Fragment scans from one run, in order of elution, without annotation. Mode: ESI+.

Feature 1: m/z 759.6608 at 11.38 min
#ProductMz | norm. int.
490.653 | 1.000
432.693 | 0.664
546.611 | 0.529
430.698 | 0.430
548.614 | 0.406
488.656 | 0.390
376.730 | 0.339
254.820 | 0.261
428.699 | 0.234
258.815 | 0.230
372.734 | 0.214
312.774 | 0.205
196.859 | 0.188
550.604 | 0.167
198.852 | 0.164
314.778 | 0.164
434.693 | 0.164
544.620 | 0.141

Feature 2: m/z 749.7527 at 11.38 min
#ProductMz | norm. int.
430.698 | 1.000
374.734 | 0.703
432.688 | 0.667
428.697 | 0.645
434.690 | 0.561
254.824 | 0.522
483.704 | 0.511
427.738 | 0.500
372.733 | 0.494
429.732 | 0.453
376.732 | 0.444
488.660 | 0.383
483.779 | 0.344
370.736 | 0.306
425.743 | 0.306
486.663 | 0.300
320.770 | 0.281
487.695 | 0.270

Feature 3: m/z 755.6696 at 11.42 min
#ProductMz | norm. int.
488.655 | 1.000
432.691 | 0.716
490.652 | 0.627
430.696 | 0.519
434.690 | 0.385
256.815 | 0.270
492.651 | 0.270
486.658 | 0.245
548.610 | 0.235
544.615 | 0.225
374.734 | 0.218
436.690 | 0.217
254.816 | 0.207
376.724 | 0.198
487.692 | 0.184
546.617 | 0.175
314.772 | 0.160
428.693 | 0.140

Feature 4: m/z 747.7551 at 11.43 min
#ProductMz | norm. int.
430.693 | 1.000
372.736 | 0.545
374.735 | 0.499
480.740 | 0.313
370.743 | 0.288
425.741 | 0.282
427.737 | 0.275
258.812 | 0.273
432.701 | 0.256
428.695 | 0.252
423.754 | 0.247
429.738 | 0.236
483.696 | 0.236
376.727 | 0.215
369.775 | 0.186
424.774 | 0.163
254.821 | 0.154
314.773 | 0.154

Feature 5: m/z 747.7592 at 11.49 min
#ProductMz | norm. int.
374.734 | 1.000
430.695 | 0.746
428.700 | 0.527
372.735 | 0.518
425.743 | 0.479
427.736 | 0.374
483.701 | 0.331
370.735 | 0.303
369.778 | 0.277
254.813 | 0.239
371.773 | 0.234
429.736 | 0.230
422.779 | 0.224
480.744 | 0.213
478.737 | 0.206
432.686 | 0.198
481.709 | 0.189
484.812 | 0.174

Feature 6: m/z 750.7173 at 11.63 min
#ProductMz | norm. int.
430.697 | 1.000
432.692 | 0.546
372.737 | 0.470
374.731 | 0.380
428.699 | 0.350
434.686 | 0.253
429.736 | 0.239
376.732 | 0.189
488.659 | 0.183
425.739 | 0.180
483.693 | 0.172
482.738 | 0.171
486.663 | 0.164
485.693 | 0.160
487.688 | 0.158
314.780 | 0.135
147.059 | 0.130
484.734 | 0.130

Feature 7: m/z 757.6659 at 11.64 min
#ProductMz | norm. int.
432.690 | 1.000
490.652 | 0.917
488.652 | 0.906
434.693 | 0.770
548.610 | 0.546
430.695 | 0.522
372.732 | 0.518
544.610 | 0.416
541.662 | 0.360
436.687 | 0.322
546.612 | 0.311
314.772 | 0.267
256.815 | 0.254
486.652 | 0.222
438.690 | 0.190
543.650 | 0.188
540.702 | 0.171
374.739 | 0.164

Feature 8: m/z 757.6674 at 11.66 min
#ProductMz | norm. int.
490.652 | 1.000
430.695 | 0.886
488.654 | 0.807
256.819 | 0.643
432.697 | 0.607
546.619 | 0.576
434.690 | 0.452
428.690 | 0.393
486.656 | 0.393
548.610 | 0.341
487.689 | 0.305
485.707 | 0.298
372.744 | 0.286
258.816 | 0.248
374.728 | 0.248
438.688 | 0.236
544.622 | 0.226
314.780 | 0.212

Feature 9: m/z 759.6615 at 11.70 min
#ProductMz | norm. int.
548.611 | 1.000
488.650 | 0.992
432.695 | 0.679
434.699 | 0.647
430.695 | 0.525
546.614 | 0.525
256.813 | 0.439
550.609 | 0.418
494.651 | 0.340
544.618 | 0.256
254.820 | 0.224
438.678 | 0.221
374.731 | 0.216
428.698 | 0.205
525.951 | 0.197
271.857 | 0.191
543.664 | 0.189
312.779 | 0.183

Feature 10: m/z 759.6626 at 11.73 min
#ProductMz | norm. int.
490.651 | 1.000
546.612 | 0.529
488.657 | 0.452
548.608 | 0.419
430.695 | 0.382
486.655 | 0.253
254.818 | 0.220
550.606 | 0.186
372.735 | 0.172
258.814 | 0.154
312.777 | 0.151
436.676 | 0.145
370.747 | 0.139
428.689 | 0.132
545.645 | 0.132
432.696 | 0.127
544.614 | 0.127
487.681 | 0.123

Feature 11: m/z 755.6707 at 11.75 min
#ProductMz | norm. int.
434.689 | 1.000
488.654 | 0.988
490.652 | 0.815
432.694 | 0.638
430.698 | 0.583
486.650 | 0.391
256.815 | 0.357
546.615 | 0.331
372.737 | 0.326
487.695 | 0.307
258.815 | 0.249
254.813 | 0.240
376.726 | 0.237
485.702 | 0.221
544.619 | 0.187
211.036 | 0.175
145.060 | 0.173
436.686 | 0.168

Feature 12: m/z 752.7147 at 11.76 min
#ProductMz | norm. int.
432.694 | 1.000
430.695 | 0.662
374.731 | 0.452
488.657 | 0.433
486.655 | 0.428
490.654 | 0.415
434.694 | 0.367
254.819 | 0.311
428.704 | 0.271
196.855 | 0.245
427.727 | 0.243
372.740 | 0.238
488.700 | 0.232
485.689 | 0.230
483.699 | 0.229
198.859 | 0.210
376.727 | 0.210
314.773 | 0.185

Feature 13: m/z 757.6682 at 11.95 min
#ProductMz | norm. int.
492.654 | 1.000
490.655 | 0.722
432.689 | 0.586
546.618 | 0.566
430.700 | 0.499
488.654 | 0.463
256.817 | 0.411
548.621 | 0.405
486.663 | 0.384
258.815 | 0.273
544.609 | 0.228
436.685 | 0.211
372.739 | 0.209
434.694 | 0.194
489.696 | 0.182
314.773 | 0.171
494.652 | 0.171
240.088 | 0.163

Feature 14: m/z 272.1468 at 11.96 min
#ProductMz | norm. int.
148.078 | 1.000
230.133 | 0.665
231.122 | 0.595
107.059 | 0.320
121.071 | 0.257
150.051 | 0.257
105.059 | 0.221
149.080 | 0.164
211.094 | 0.162
59.056 | 0.153
171.098 | 0.153
184.085 | 0.149
215.108 | 0.146
83.052 | 0.144
173.074 | 0.144
131.044 | 0.142
176.108 | 0.140
132.059 | 0.137

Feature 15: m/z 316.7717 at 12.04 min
#ProductMz | norm. int.
256.128 | 1.000
82.932 | 0.958
213.110 | 0.758
125.067 | 0.700
138.893 | 0.633
256.103 | 0.592
259.115 | 0.533
260.127 | 0.533
109.088 | 0.508
214.125 | 0.508
217.146 | 0.508
80.934 | 0.492
273.115 | 0.492
209.073 | 0.458
190.988 | 0.442
140.892 | 0.425
198.850 | 0.417
110.060 | 0.392

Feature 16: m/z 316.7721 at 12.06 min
#ProductMz | norm. int.
107.052 | 1.000
80.932 | 0.750
263.221 | 0.646
260.259 | 0.604
256.116 | 0.586
315.176 | 0.586
82.932 | 0.569
215.101 | 0.561
216.088 | 0.552
256.815 | 0.543
97.876 | 0.517
124.079 | 0.517
140.893 | 0.517
173.074 | 0.509
176.111 | 0.448
189.018 | 0.440
232.105 | 0.440
189.122 | 0.431

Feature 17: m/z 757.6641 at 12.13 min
#ProductMz | norm. int.
488.655 | 1.000
490.651 | 0.610
432.694 | 0.493
256.815 | 0.430
486.658 | 0.333
544.610 | 0.325
428.695 | 0.273
430.691 | 0.270
374.729 | 0.230
546.611 | 0.228
138.894 | 0.178
258.806 | 0.168
254.819 | 0.163
487.683 | 0.157
548.601 | 0.152
198.859 | 0.140
372.732 | 0.138
370.738 | 0.133

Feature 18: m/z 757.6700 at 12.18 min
#ProductMz | norm. int.
490.653 | 1.000
488.652 | 0.872
434.691 | 0.843
432.695 | 0.522
548.609 | 0.360
544.627 | 0.314
546.612 | 0.312
254.818 | 0.309
258.807 | 0.307
486.662 | 0.295
256.813 | 0.285
372.734 | 0.246
376.792 | 0.244
430.699 | 0.242
428.706 | 0.237
541.657 | 0.222
376.733 | 0.213
370.739 | 0.193

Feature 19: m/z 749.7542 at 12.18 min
#ProductMz | norm. int.
432.691 | 1.000
428.700 | 0.812
430.698 | 0.781
372.736 | 0.595
374.737 | 0.393
488.651 | 0.295
371.780 | 0.293
486.657 | 0.286
485.698 | 0.284
429.742 | 0.274
483.697 | 0.251
434.688 | 0.240
427.735 | 0.228
480.731 | 0.214
400.180 | 0.198
370.742 | 0.191
482.742 | 0.186
484.732 | 0.186

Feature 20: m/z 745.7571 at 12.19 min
#ProductMz | norm. int.
372.738 | 1.000
374.732 | 0.639
367.784 | 0.479
425.740 | 0.425
427.740 | 0.392
370.737 | 0.386
483.694 | 0.384
428.699 | 0.374
371.772 | 0.368
430.697 | 0.365
369.776 | 0.339
482.739 | 0.267
314.774 | 0.242
423.743 | 0.236
432.691 | 0.234
184.158 | 0.199
478.751 | 0.195
376.733 | 0.179

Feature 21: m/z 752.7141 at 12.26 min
#ProductMz | norm. int.
432.696 | 1.000
430.702 | 0.657
488.653 | 0.455
374.738 | 0.349
428.703 | 0.323
485.696 | 0.319
486.658 | 0.302
434.687 | 0.287
370.741 | 0.260
372.738 | 0.242
490.653 | 0.226
427.733 | 0.206
256.816 | 0.200
254.826 | 0.190
483.701 | 0.182
487.698 | 0.182
318.786 | 0.164
258.818 | 0.158

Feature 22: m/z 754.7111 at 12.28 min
#ProductMz | norm. int.
432.693 | 1.000
488.656 | 0.812
430.698 | 0.612
428.694 | 0.518
486.663 | 0.420
487.693 | 0.403
483.714 | 0.365
254.819 | 0.330
370.742 | 0.330
434.688 | 0.298
485.695 | 0.292
436.679 | 0.240
256.815 | 0.228
117.079 | 0.198
541.661 | 0.198
372.735 | 0.195
431.724 | 0.188
249.869 | 0.182

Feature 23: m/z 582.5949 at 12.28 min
#ProductMz | norm. int.
282.274 | 1.000
299.301 | 0.434
283.279 | 0.391
281.285 | 0.240
256.820 | 0.202
233.023 | 0.194
580.490 | 0.164
579.495 | 0.157
300.307 | 0.149
559.397 | 0.145
259.081 | 0.117
439.342 | 0.117
198.857 | 0.115
200.855 | 0.112
537.530 | 0.110
133.050 | 0.107
231.071 | 0.107
196.852 | 0.105

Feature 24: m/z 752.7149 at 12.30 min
#ProductMz | norm. int.
432.696 | 1.000
430.699 | 0.644
490.660 | 0.570
488.657 | 0.552
486.662 | 0.456
372.733 | 0.406
434.694 | 0.373
428.699 | 0.317
431.731 | 0.311
374.735 | 0.297
485.700 | 0.287
429.732 | 0.257
376.732 | 0.239
256.819 | 0.201
483.703 | 0.199
85.018 | 0.193
480.728 | 0.163
312.775 | 0.149

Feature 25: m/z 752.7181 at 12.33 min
#ProductMz | norm. int.
432.692 | 1.000
430.694 | 0.679
488.655 | 0.606
486.664 | 0.535
485.687 | 0.324
434.691 | 0.293
427.736 | 0.281
372.739 | 0.263
374.732 | 0.223
256.814 | 0.204
483.701 | 0.182
376.737 | 0.178
254.822 | 0.176
425.739 | 0.174
538.709 | 0.169
428.704 | 0.161
316.769 | 0.159
429.732 | 0.156

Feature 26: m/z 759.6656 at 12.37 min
#ProductMz | norm. int.
490.652 | 1.000
546.612 | 0.583
432.691 | 0.534
256.817 | 0.501
548.613 | 0.435
550.617 | 0.391
372.734 | 0.377
434.687 | 0.322
430.699 | 0.307
314.776 | 0.287
428.698 | 0.243
198.860 | 0.241
254.817 | 0.221
258.813 | 0.205
374.739 | 0.196
544.624 | 0.196
644.556 | 0.177
486.656 | 0.146

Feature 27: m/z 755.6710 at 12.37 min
#ProductMz | norm. int.
432.690 | 1.000
488.653 | 0.933
490.651 | 0.780
434.691 | 0.554
430.694 | 0.451
256.810 | 0.370
485.694 | 0.327
489.686 | 0.265
428.694 | 0.262
316.768 | 0.248
374.736 | 0.224
436.687 | 0.220
436.721 | 0.212
254.819 | 0.198
372.730 | 0.186
486.657 | 0.179
487.694 | 0.179
133.073 | 0.177

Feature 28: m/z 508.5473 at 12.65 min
#ProductMz | norm. int.
508.547 | 1.000
256.262 | 0.137
284.292 | 0.050
257.263 | 0.044
283.194 | 0.024
138.896 | 0.023
198.855 | 0.018
478.906 | 0.017
297.293 | 0.017
268.888 | 0.016
233.071 | 0.015
431.009 | 0.015
503.969 | 0.015
215.999 | 0.015
131.113 | 0.014
242.282 | 0.014
481.441 | 0.014
378.903 | 0.014

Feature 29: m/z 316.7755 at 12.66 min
#ProductMz | norm. int.
315.183 | 1.000
258.110 | 0.906
101.051 | 0.745
80.935 | 0.736
213.104 | 0.670
230.127 | 0.660
241.102 | 0.660
188.225 | 0.632
82.940 | 0.604
231.138 | 0.576
264.165 | 0.576
232.122 | 0.557
169.092 | 0.528
176.144 | 0.528
256.113 | 0.528
175.095 | 0.509
190.150 | 0.500
257.248 | 0.500

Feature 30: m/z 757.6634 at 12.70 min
#ProductMz | norm. int.
490.654 | 1.000
488.651 | 0.676
548.613 | 0.479
486.662 | 0.445
546.612 | 0.436
432.690 | 0.398
434.690 | 0.386
374.734 | 0.356
544.613 | 0.240
430.696 | 0.231
258.809 | 0.222
494.652 | 0.212
372.743 | 0.188
428.694 | 0.172
256.817 | 0.169
316.798 | 0.155
489.691 | 0.153
488.766 | 0.150

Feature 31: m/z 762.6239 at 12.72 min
#ProductMz | norm. int.
492.654 | 1.000
548.612 | 0.813
550.610 | 0.572
254.819 | 0.524
546.614 | 0.462
488.654 | 0.445
432.692 | 0.419
372.746 | 0.383
430.695 | 0.337
256.819 | 0.304
544.626 | 0.263
370.740 | 0.261
490.654 | 0.254
606.572 | 0.232
434.693 | 0.230
258.815 | 0.223
376.733 | 0.213
364.451 | 0.199

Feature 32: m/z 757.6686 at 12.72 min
#ProductMz | norm. int.
490.652 | 1.000
488.652 | 0.773
430.696 | 0.586
432.691 | 0.586
492.656 | 0.478
434.694 | 0.400
546.613 | 0.355
436.696 | 0.353
548.616 | 0.346
372.740 | 0.316
314.780 | 0.301
544.612 | 0.290
370.728 | 0.283
254.820 | 0.266
256.817 | 0.253
316.777 | 0.221
486.661 | 0.197
374.736 | 0.182

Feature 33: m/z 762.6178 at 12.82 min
#ProductMz | norm. int.
548.613 | 1.000
488.650 | 0.625
550.611 | 0.521
546.608 | 0.516
430.694 | 0.457
256.812 | 0.443
370.741 | 0.306
258.816 | 0.288
432.692 | 0.269
372.732 | 0.237
314.774 | 0.235
227.029 | 0.233
486.662 | 0.177
604.567 | 0.175
606.561 | 0.171
552.612 | 0.165
544.610 | 0.157
254.821 | 0.155

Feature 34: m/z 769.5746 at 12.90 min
#ProductMz | norm. int.
256.814 | 1.000
550.606 | 0.975
490.662 | 0.502
606.566 | 0.448
374.732 | 0.423
254.816 | 0.318
492.653 | 0.286
608.576 | 0.281
604.576 | 0.271
552.594 | 0.261
488.653 | 0.254
196.859 | 0.246
544.620 | 0.244
548.610 | 0.244
430.692 | 0.241
260.815 | 0.229
376.736 | 0.229
432.688 | 0.226

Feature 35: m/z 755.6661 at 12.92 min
#ProductMz | norm. int.
488.656 | 1.000
430.691 | 0.998
490.651 | 0.830
432.696 | 0.592
372.737 | 0.523
436.684 | 0.493
434.690 | 0.475
486.655 | 0.429
256.816 | 0.422
370.730 | 0.280
546.613 | 0.280
485.692 | 0.213
376.724 | 0.177
316.774 | 0.174
254.818 | 0.170
298.831 | 0.167
548.596 | 0.165
320.350 | 0.163

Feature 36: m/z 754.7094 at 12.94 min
#ProductMz | norm. int.
488.653 | 1.000
432.694 | 0.484
430.691 | 0.470
434.692 | 0.438
486.651 | 0.345
372.734 | 0.275
483.703 | 0.268
544.620 | 0.173
485.707 | 0.166
436.685 | 0.161
376.728 | 0.142
312.770 | 0.137
477.858 | 0.126
317.191 | 0.121
489.676 | 0.120
541.654 | 0.120
129.019 | 0.118
264.852 | 0.118

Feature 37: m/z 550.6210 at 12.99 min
#ProductMz | norm. int.
198.856 | 1.000
256.817 | 0.689
126.050 | 0.453
492.303 | 0.453
233.032 | 0.446
315.014 | 0.439
190.009 | 0.419
472.387 | 0.419
73.050 | 0.378
519.426 | 0.372
162.999 | 0.365
200.843 | 0.358
147.001 | 0.351
285.244 | 0.351
462.489 | 0.351
138.895 | 0.345
147.996 | 0.345
232.994 | 0.338

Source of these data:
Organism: Porites
Mass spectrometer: maXis
Study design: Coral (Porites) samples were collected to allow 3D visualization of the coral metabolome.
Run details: material: coral tissue
Data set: 3D Coral Metabolomics
Keywords: coral
MassIVE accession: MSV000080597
